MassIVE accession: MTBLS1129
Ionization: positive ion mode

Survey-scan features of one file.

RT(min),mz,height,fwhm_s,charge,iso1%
3.68,511.279,4.4e4,2,-,-
3.68,744.955,3.5e4,2,1,39
3.68,530.971,3.0e4,2,-,-
3.68,510.978,3.0e4,2,-,-
3.68,491.636,2.7e4,2,-,-
3.68,532.283,2.4e4,1,3,78
3.68,753.751,2.1e4,2,2,78
3.68,513.618,1.8e4,1,-,-
3.68,516.951,1.6e4,2,-,-
3.68,536.297,1.2e4,3,3,78
3.68,884.880,8.5e3,3,-,-
3.69,509.625,7.8e4,2,-,-
3.70,780.441,1.3e5,2,2,69
3.70,518.979,1.1e5,2,3,68
3.70,524.306,8.0e4,2,-,-
3.70,525.956,4.3e4,2,-,-
3.70,527.958,4.0e4,1,-,-
3.70,505.972,4.0e4,2,3,74
3.70,766.967,2.8e4,2,2,112
3.70,785.944,2.6e4,3,2,69
3.70,529.981,1.9e4,2,3,97
3.70,788.421,1.9e4,2,-,-
3.70,775.767,1.9e4,2,2,82
3.70,518.625,1.8e4,2,-,-
3.70,531.632,1.8e4,2,-,-
3.70,512.653,1.3e4,2,-,-
3.70,550.978,1.3e4,1,-,-
3.71,545.312,4.3e4,2,3,76
3.71,546.962,2.5e4,2,-,-
3.71,518.328,1.6e4,1,-,-
3.71,481.318,1.4e4,2,-,-
3.71,398.963,9.3e3,3,-,-
3.72,520.649,4.9e4,2,3,78
3.72,544.652,2.4e4,2,3,71
3.72,546.308,2.1e4,2,-,-
3.72,561.972,2.0e4,2,-,-
3.72,404.737,9.0e3,2,-,-
3.72,802.452,1.4e5,2,2,74
3.72,533.653,1.2e5,2,3,74
3.72,538.979,6.6e4,2,-,-
3.72,559.989,4.6e4,2,3,82
3.72,540.627,3.9e4,2,-,-
3.72,807.959,2.7e4,2,2,62
3.72,542.965,2.5e4,1,-,-
3.72,544.657,2.5e4,2,3,71
3.72,788.983,2.1e4,2,2,97
3.72,810.436,2.0e4,2,2,71
3.72,797.784,1.5e4,2,2,78
3.72,565.651,1.4e4,2,3,81
3.72,404.484,1.3e4,2,2,33
3.72,567.299,1.2e4,1,3,82
3.72,409.974,1.2e4,2,-,-
3.72,409.715,1.1e4,1,-,-
3.73,812.012,1.1e4,3,-,-
3.73,272.936,9.3e3,5,-,-
3.73,555.306,3.2e4,2,-,-
3.73,547.966,1.8e4,2,-,-
3.73,503.328,1.4e4,2,-,-
3.73,416.729,8.7e3,2,-,-
3.74,548.328,1.1e5,2,3,78
3.74,553.656,6.5e4,2,-,-
3.74,535.327,5.0e4,2,3,80
3.74,574.662,4.5e4,2,3,87
3.74,811.496,2.5e4,3,-,-
3.74,130.967,2.5e4,123,-,-
3.74,547.683,2.5e4,2,-,-
3.74,829.971,2.4e4,2,2,86
3.74,559.663,2.2e4,2,-,-
3.74,560.978,2.2e4,2,-,-
3.74,832.449,2.1e4,2,-,-
3.74,420.983,1.7e4,2,-,-
3.74,415.490,1.5e4,2,2,52
3.74,415.745,1.5e4,2,-,-
3.74,819.798,1.4e4,1,2,82
3.74,580.324,1.3e4,2,3,85
3.74,581.974,1.2e4,1,3,88
3.74,557.972,1.2e4,2,-,-
3.74,421.236,1.2e4,2,-,-
3.74,416.983,8.4e3,2,-,-
3.74,834.023,1.1e4,3,-,-
3.74,420.720,9.1e3,2,-,-
3.75,563.004,9.7e4,2,3,91
3.75,569.689,7.4e4,3,-,-
3.75,568.331,6.6e4,2,-,-
3.75,571.982,5.0e4,2,1,12
3.75,569.982,3.2e4,3,-,-
3.75,574.005,2.9e4,2,-,-
3.75,851.982,2.5e4,2,2,71
3.75,431.991,2.3e4,2,-,-
3.75,854.460,2.0e4,2,2,80
3.75,426.752,2.0e4,2,-,-
3.75,432.247,1.8e4,1,-,-
3.75,426.497,1.8e4,2,-,-
3.75,430.753,1.8e4,2,-,-
3.75,594.998,1.4e4,2,3,75
3.75,431.727,1.3e4,2,-,-
3.75,427.993,1.3e4,2,-,-
3.75,596.648,1.2e4,1,3,70
3.75,841.818,1.2e4,1,2,72
3.75,427.736,1.1e4,2,-,-
3.75,856.035,1.0e4,3,2,62
3.75,431.261,9.8e3,2,-,-
3.75,433.235,8.6e3,2,-,-
3.76,589.341,4.8e4,3,3,74
3.76,549.998,4.1e4,2,3,101
3.76,525.341,1.3e4,2,2,58
3.76,583.003,4.6e4,2,-,-
3.76,577.044,2.2e4,2,-,-
3.76,855.526,2.0e4,2,1,31
3.76,436.778,8.3e3,2,-,-
3.77,868.494,1.4e5,2,2,79
3.77,577.677,9.7e4,2,3,78
3.77,564.677,5.5e4,2,3,84
3.77,586.662,4.5e4,2,3,82
3.77,437.763,3.7e4,2,2,34
3.77,604.348,3.6e4,2,-,-
3.77,442.019,3.3e4,2,2,28
3.77,441.761,3.1e4,2,-,-
3.77,588.679,3.1e4,2,3,73
3.77,437.505,2.8e4,2,-,-
3.77,873.997,2.6e4,2,2,77
3.77,590.336,2.5e4,1,-,-
3.77,439.005,2.5e4,2,-,-
3.77,605.999,2.1e4,2,-,-
3.77,876.472,2.0e4,2,2,75
3.77,604.678,1.7e4,2,-,-
3.77,773.417,1.4e4,2,-,-
3.77,609.677,1.3e4,2,3,84
3.77,438.744,1.2e4,2,-,-
3.77,578.691,1.1e4,2,-,-
3.77,878.049,1.1e4,3,-,-
3.77,442.732,1.1e4,2,-,-
3.77,863.834,1.1e4,2,-,-
3.77,611.657,9.6e3,1,3,62
3.77,773.664,8.4e3,2,-,-
3.77,914.093,4.6e4,2,-,-
3.77,761.918,4.0e4,2,-,-
3.77,914.291,3.8e4,2,-,-
3.77,914.489,2.6e4,3,-,-
3.77,762.247,2.5e4,3,-,-
3.77,442.269,2.0e4,2,-,-
3.77,438.012,1.9e4,2,-,-
3.77,586.020,1.8e4,2,-,-
3.77,914.693,1.5e4,3,-,-
3.77,913.686,1.2e4,2,-,-
3.77,436.529,1.0e4,2,-,-
3.77,768.070,1.0e4,3,3,102
3.78,913.897,2.9e4,3,-,-
3.78,761.751,2.9e4,3,3,139
3.78,444.767,1.8e4,2,-,-
3.78,761.580,1.6e4,3,-,-
3.78,768.244,1.1e4,2,3,76
3.78,890.503,1.3e5,2,2,85
3.78,592.355,8.0e4,1,3,93
3.78,453.027,6.3e4,2,2,34
3.78,448.773,6.1e4,2,2,38
3.78,579.350,5.2e4,2,1,11
3.78,601.337,5.2e4,3,1,12
3.78,453.275,4.7e4,2,-,-
3.78,449.024,4.1e4,2,-,-
3.78,454.007,3.9e4,2,-,-
3.78,452.769,3.8e4,2,-,-
3.78,448.511,2.9e4,2,-,-
3.78,447.535,2.7e4,2,2,43
3.78,603.688,2.6e4,2,-,-
3.78,450.266,2.5e4,1,-,-
3.78,451.795,2.2e4,2,-,-
3.78,580.022,2.2e4,2,-,-
3.78,447.785,2.2e4,1,-,-
3.78,896.009,2.0e4,2,2,97
3.78,898.485,2.0e4,2,2,94
3.78,452.047,1.8e4,2,-,-
3.78,601.998,1.7e4,2,-,-
3.78,591.991,1.5e4,3,-,-
3.79,618.691,3.7e4,3,-,-
3.79,599.335,1.9e4,3,-,-
3.79,899.551,1.8e4,3,2,61
3.79,449.754,1.1e4,2,-,-
3.79,450.520,1.1e4,3,-,-
3.79,459.516,2.9e4,3,-,-
3.79,455.517,2.5e4,2,-,-
3.79,463.299,2.4e4,2,-,-
3.79,459.295,1.0e4,2,-,-
3.79,466.027,1.0e4,1,-,-
3.79,385.144,8.3e3,2,-,-
3.80,912.514,1.4e5,2,2,90
3.80,464.037,1.1e5,2,-,-
3.80,464.289,8.6e4,2,-,-
3.80,459.780,8.5e4,2,2,41
3.80,607.029,7.0e4,2,3,95
3.80,460.031,6.2e4,2,-,-
3.80,616.009,5.5e4,2,3,100
3.80,458.796,5.2e4,2,-,-
3.80,458.544,5.1e4,2,2,45
3.80,463.775,5.0e4,2,-,-
3.80,462.804,4.9e4,2,-,-
3.80,463.052,4.6e4,2,-,-
3.80,594.027,4.6e4,2,3,101
3.80,612.357,4.4e4,3,-,-
3.80,465.010,4.0e4,2,-,-
3.80,618.032,3.0e4,2,-,-
3.80,918.021,2.4e4,2,2,67
3.80,615.363,2.2e4,2,-,-
3.80,920.500,2.1e4,2,2,103
3.80,614.004,2.0e4,2,-,-
3.80,460.756,1.5e4,2,-,-
3.80,479.535,1.4e4,1,-,-
3.80,922.074,1.3e4,3,-,-
3.80,460.534,1.2e4,2,-,-
3.80,466.258,1.2e4,3,-,-
3.80,639.025,9.6e3,2,-,-
3.80,633.365,3.6e4,3,3,65
3.80,466.517,3.1e4,2,2,39
3.80,466.770,2.5e4,2,-,-
3.80,569.364,1.4e4,1,-,-
3.80,622.722,1.2e4,2,-,-
3.80,483.646,9.7e3,2,3,76
3.80,481.268,8.9e3,2,-,-
3.81,475.296,1.4e5,2,-,-
3.81,470.786,1.0e5,2,2,45
3.81,471.040,8.7e4,2,-,-
3.81,474.779,6.1e4,2,-,-
3.81,632.707,3.3e4,2,-,-
3.81,621.068,2.9e4,2,-,-
3.81,942.508,2.1e4,2,2,82
3.81,490.792,2.0e4,2,-,-
3.81,940.036,1.7e4,3,2,93
3.81,471.539,1.6e4,2,-,-
3.81,470.305,1.6e4,2,-,-
3.81,477.029,1.5e4,2,-,-
3.81,474.558,1.4e4,1,-,-
3.81,480.278,1.0e4,2,-,-
3.81,457.031,8.3e3,1,-,-
3.81,571.841,8.3e3,2,-,-
3.82,620.389,1.4e5,2,3,57
3.82,934.529,1.3e5,2,2,88
3.82,473.808,1.1e5,2,2,47
3.82,476.286,9.5e4,1,-,-
3.82,474.057,9.5e4,2,-,-
3.82,469.550,8.6e4,2,2,48
3.82,469.800,7.5e4,2,-,-
3.82,631.020,6.7e4,2,-,-
3.82,621.703,6.6e4,2,3,89
3.82,608.703,5.0e4,2,3,77
3.82,476.020,4.5e4,2,-,-
3.82,470.521,3.4e4,2,-,-
3.82,477.773,2.9e4,1,-,-
3.82,634.357,2.5e4,2,-,-
3.82,477.262,1.5e4,2,-,-
3.82,477.528,3.9e4,3,2,40
3.82,943.578,1.8e4,3,2,66
3.82,636.018,1.8e4,3,-,-
3.82,471.761,1.1e4,2,-,-
3.82,272.936,9.5e3,3,-,-
3.83,634.729,1.4e5,2,3,94
3.83,481.796,1.3e5,2,2,45
3.83,956.539,1.2e5,2,2,98
3.83,480.808,1.2e5,2,-,-
3.83,480.557,1.1e5,2,2,51
3.83,482.047,1.1e5,2,-,-
3.83,645.361,8.3e4,3,3,85
3.83,636.376,6.0e4,2,3,84
3.83,623.374,5.2e4,2,3,96
3.83,481.529,3.6e4,2,-,-
3.83,485.565,2.7e4,2,-,-
3.83,501.796,2.6e4,2,-,-
3.83,649.029,2.3e4,2,-,-
3.83,964.525,2.0e4,2,2,102
3.83,962.053,1.9e4,2,2,84
3.83,481.309,1.9e4,1,-,-
3.83,488.041,1.8e4,1,-,-
3.83,650.679,1.4e4,3,-,-
3.83,507.279,1.1e4,1,-,-
3.83,624.366,1.0e4,2,-,-
3.83,738.462,9.6e3,1,-,-
3.83,483.776,8.2e3,2,-,-
3.83,487.544,1.1e5,1,-,-
3.83,485.783,6.3e4,2,-,-
3.83,488.532,4.4e4,2,2,51
3.83,647.378,3.2e4,2,3,77
3.83,501.543,2.8e4,2,2,52
3.83,482.769,1.5e4,2,-,-
3.83,482.544,1.4e4,2,-,-
3.83,646.370,1.4e4,2,-,-
3.84,498.036,5.0e4,2,-,-
3.84,497.808,4.7e4,2,-,-
3.84,662.053,2.1e4,2,3,141
3.84,488.279,1.8e4,2,1,33
3.84,493.554,1.7e4,2,-,-
3.84,514.650,1.2e4,2,-,-
3.84,491.564,1.4e5,2,2,49
3.84,492.799,1.3e5,2,2,47
3.84,491.818,1.3e5,2,-,-
3.84,978.555,1.3e5,2,2,85
3.84,649.405,1.3e5,2,3,109
3.84,493.053,1.2e5,2,-,-
3.84,660.034,8.5e4,2,3,107
3.84,496.795,6.6e4,2,-,-
3.84,492.535,4.6e4,2,-,-
3.84,651.053,4.5e4,2,3,101
3.84,499.786,4.2e4,3,-,-
3.84,512.551,4.1e4,2,2,44
3.84,638.052,3.9e4,2,3,107
3.84,513.791,3.8e4,2,2,50
3.84,512.801,3.5e4,2,-,-
3.84,514.040,3.4e4,1,-,-
3.84,659.391,2.5e4,3,-,-
3.84,492.317,2.2e4,2,-,-
3.84,650.408,2.2e4,2,-,-
3.84,663.708,2.1e4,2,-,-
3.84,986.535,1.9e4,2,2,95
3.84,502.289,1.7e4,2,-,-
3.84,661.033,1.5e4,2,-,-
3.84,984.059,1.4e4,2,2,105
3.84,678.051,1.1e4,2,3,199
3.84,494.787,9.5e3,3,-,-
3.84,484.530,9.3e3,2,-,-
3.84,758.567,8.7e3,14,-,-
3.85,494.300,5.6e4,2,-,-
3.85,499.538,5.1e4,2,2,45
3.85,677.394,2.7e4,2,3,80
3.85,666.747,1.5e4,2,-,-
3.85,987.605,1.5e4,3,2,75
3.85,658.030,1.1e4,2,-,-
3.85,500.290,1.0e4,2,-,-
3.85,998.088,1.4e5,2,2,92
3.85,502.819,1.4e5,2,-,-
3.85,503.806,1.4e5,2,2,54
3.85,502.570,1.4e5,2,2,52
3.85,504.058,1.3e5,2,-,-
3.85,664.079,1.1e5,2,3,111
3.85,674.714,8.7e4,2,3,115
3.85,507.802,6.4e4,2,-,-
3.85,508.814,5.6e4,2,-,-
3.85,507.579,5.5e4,2,-,-
3.85,509.042,5.2e4,2,-,-
3.85,525.047,4.9e4,1,-,-
3.85,523.809,4.6e4,2,-,-
3.85,503.540,3.9e4,3,-,-
3.85,652.725,3.8e4,2,3,77
3.85,503.319,3.3e4,3,-,-
3.85,494.554,3.1e4,1,-,-
3.85,665.095,2.5e4,2,-,-
3.85,666.393,2.5e4,2,-,-
3.85,504.561,2.2e4,2,-,-
3.85,844.705,1.3e4,2,-,-
3.85,504.782,1.2e4,2,-,-
3.85,844.460,1.1e4,2,-,-
3.85,495.537,1.1e4,2,-,-
3.85,495.285,1.0e4,2,-,-
3.86,673.730,8.3e4,2,-,-
3.86,519.826,5.9e4,2,-,-
3.86,510.545,5.2e4,2,2,54
3.86,665.732,5.0e4,2,3,72
3.86,523.556,4.7e4,3,-,-
3.86,509.037,4.6e4,3,-,-
3.86,680.040,2.0e4,2,-,-
3.86,527.674,1.9e4,2,3,79
3.86,510.291,1.8e4,2,-,-
3.86,692.405,1.7e4,2,-,-
3.86,505.792,1.2e4,3,2,91
3.86,511.293,1.2e4,2,2,100
3.86,510.795,4.7e4,2,-,-
3.86,514.328,3.5e4,1,-,-
3.86,521.055,3.5e4,2,-,-
3.86,667.403,3.0e4,2,3,114
3.86,693.057,2.1e4,2,-,-
3.86,506.543,1.2e4,2,-,-
3.86,707.070,1.2e4,2,-,-
3.86,539.067,1.0e4,1,-,-
3.87,515.062,1.4e5,2,-,-
3.87,687.739,1.4e5,2,-,-
3.87,514.811,1.4e5,2,2,61
3.87,678.751,1.0e5,2,3,93
3.87,689.387,9.9e4,2,3,93
3.87,518.811,7.4e4,2,-,-
3.87,518.586,7.4e4,2,-,-
3.87,520.045,5.9e4,2,-,-
3.87,534.816,5.8e4,2,-,-
3.87,534.563,5.7e4,2,2,52
3.87,514.545,4.0e4,2,-,-
3.87,680.737,4.0e4,2,-,-
3.87,522.050,3.0e4,2,-,-
3.87,536.301,2.7e4,1,-,-
3.87,691.404,2.6e4,2,3,89
3.87,521.300,2.1e4,3,1,54
3.87,515.564,2.0e4,2,-,-
3.87,694.705,2.0e4,2,-,-
3.87,515.795,1.7e4,2,-,-
3.87,681.077,1.3e4,2,-,-
3.87,516.798,1.1e4,3,2,79
3.87,521.799,5.6e4,2,-,-
3.87,695.054,2.7e4,1,-,-
3.87,500.805,1.8e4,2,-,-
3.87,706.080,1.8e4,1,3,154
3.87,309.189,8.8e3,4,-,-
3.88,702.414,1.4e5,3,3,95
3.88,530.830,1.0e5,2,-,-
3.88,704.061,9.7e4,2,3,105
3.88,693.427,8.3e4,2,3,115
